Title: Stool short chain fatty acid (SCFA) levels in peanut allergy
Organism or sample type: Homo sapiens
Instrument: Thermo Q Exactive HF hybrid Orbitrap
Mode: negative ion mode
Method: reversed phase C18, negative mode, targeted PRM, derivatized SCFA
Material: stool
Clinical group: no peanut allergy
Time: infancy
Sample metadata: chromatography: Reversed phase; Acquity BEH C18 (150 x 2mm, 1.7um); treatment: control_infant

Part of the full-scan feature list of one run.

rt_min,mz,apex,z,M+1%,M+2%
8.17,248.900,2.4e4,-,-,-
8.17,232.935,2.4e4,-,-,-
8.17,225.572,2.1e4,-,-,-
8.18,332.027,2.1e4,-,-,-
8.18,325.032,3.1e4,-,-,-
8.18,323.084,2.6e4,-,-,-
8.18,289.100,2.6e4,-,-,-
8.18,368.035,2.5e4,-,-,-
8.19,436.022,2.8e4,-,-,-
8.19,260.078,2.7e4,-,-,-
8.19,366.036,2.1e4,-,-,-
8.19,436.878,2.0e4,-,-,-
8.19,154.995,3.1e4,-,-,-
8.19,316.142,2.5e4,-,-,-
8.19,308.917,2.5e4,-,-,-
8.19,304.143,2.0e4,-,-,-
8.19,361.998,1.7e4,-,-,-
8.20,209.112,1.9e4,-,-,-
8.20,209.935,1.6e4,-,-,-
8.21,312.120,3.1e4,-,-,-
8.21,298.944,2.9e4,-,-,-
8.21,174.997,2.8e4,-,-,-
8.21,256.955,2.5e4,-,-,-
8.21,427.859,2.1e4,-,-,-
8.21,196.941,2.0e4,-,-,-
8.21,228.188,1.8e4,-,-,-
8.22,324.014,3.1e4,-,-,-
8.22,361.873,2.6e4,-,-,-
8.22,291.884,2.2e4,-,-,-
8.23,297.901,2.4e4,-,-,-
8.23,174.998,1.5e4,-,-,-
8.23,187.941,1.3e4,-,-,-
8.23,367.907,1.3e4,-,-,-
8.23,385.939,1.0e4,-,-,-
8.24,208.934,2.9e4,-,-,-
8.24,178.815,1.8e4,-,-,-
8.24,370.887,1.5e4,-,-,-
8.24,294.885,1.4e4,-,-,-
8.24,168.030,1.3e4,-,-,-
8.24,180.929,1.3e4,-,-,-
8.24,182.988,1.1e4,-,-,-
8.24,181.917,1.1e4,-,-,-
8.24,228.960,1.1e4,-,-,-
8.24,219.131,8.7e3,-,-,-
8.24,162.893,1.0e4,-,-,-
8.24,326.188,6.9e3,-,-,-
8.24,344.979,6.8e3,-,-,-
8.24,232.998,6.7e3,-,-,-
8.25,176.817,1.5e4,-,-,-
8.25,180.923,1.4e4,-,-,-
8.25,294.985,1.3e4,-,-,-
8.25,314.924,1.3e4,-,-,-
8.25,154.898,1.1e4,-,-,-
8.25,424.819,8.0e3,-,-,-
8.25,249.905,6.9e3,-,-,-
8.25,267.848,6.6e3,-,-,-
8.25,489.872,6.3e3,-,-,-
8.25,276.923,5.9e3,-,-,-
8.25,272.954,5.5e3,-,-,-
8.25,166.907,5.2e3,-,-,-
8.25,322.160,2.0e4,-,-,-
8.25,235.861,1.4e4,-,-,-
8.25,306.056,7.0e3,-,-,-
8.25,239.015,6.7e3,-,-,-
8.26,294.146,1.1e4,-,-,-
8.26,154.990,1.1e4,-,-,-
8.26,200.933,1.0e4,-,-,-
8.26,356.941,8.5e3,-,-,-
8.26,157.050,8.1e3,-,-,-
8.26,355.856,5.8e3,-,-,-
8.27,310.160,2.5e4,-,-,-
8.27,160.975,1.4e4,-,-,-
8.27,342.948,6.7e3,-,-,-
8.27,386.863,5.0e3,-,-,-
8.27,177.952,6.5e3,-,-,-
8.28,191.931,7.9e3,-,-,-
8.28,415.867,5.5e3,-,-,-
8.28,214.107,5.5e3,-,-,-
8.28,266.924,1.7e4,-,-,-
8.28,284.932,7.7e3,-,-,-
8.28,191.929,6.1e3,-,-,-
8.28,254.942,5.8e3,-,-,-
8.28,188.907,5.2e3,-,-,-
8.28,363.876,5.8e3,-,-,-
8.28,271.902,5.5e3,-,-,-
8.28,209.833,4.8e3,-,-,-
8.29,248.900,1.4e4,-,-,-
8.29,337.889,1.2e4,-,-,-
8.29,280.058,9.2e3,-,-,-
8.29,366.931,7.3e3,-,-,-
8.29,300.919,6.3e3,-,-,-
8.29,248.919,1.1e4,-,-,-
8.29,339.909,7.7e3,-,-,-
8.30,271.921,2.3e4,-,-,-
8.30,400.910,7.6e3,-,-,-
8.30,375.844,6.9e3,-,-,-
8.30,303.932,5.5e3,-,-,-
8.31,228.160,3.0e4,-,-,-
8.31,292.909,9.3e3,-,-,-
8.31,197.923,8.3e3,-,-,-
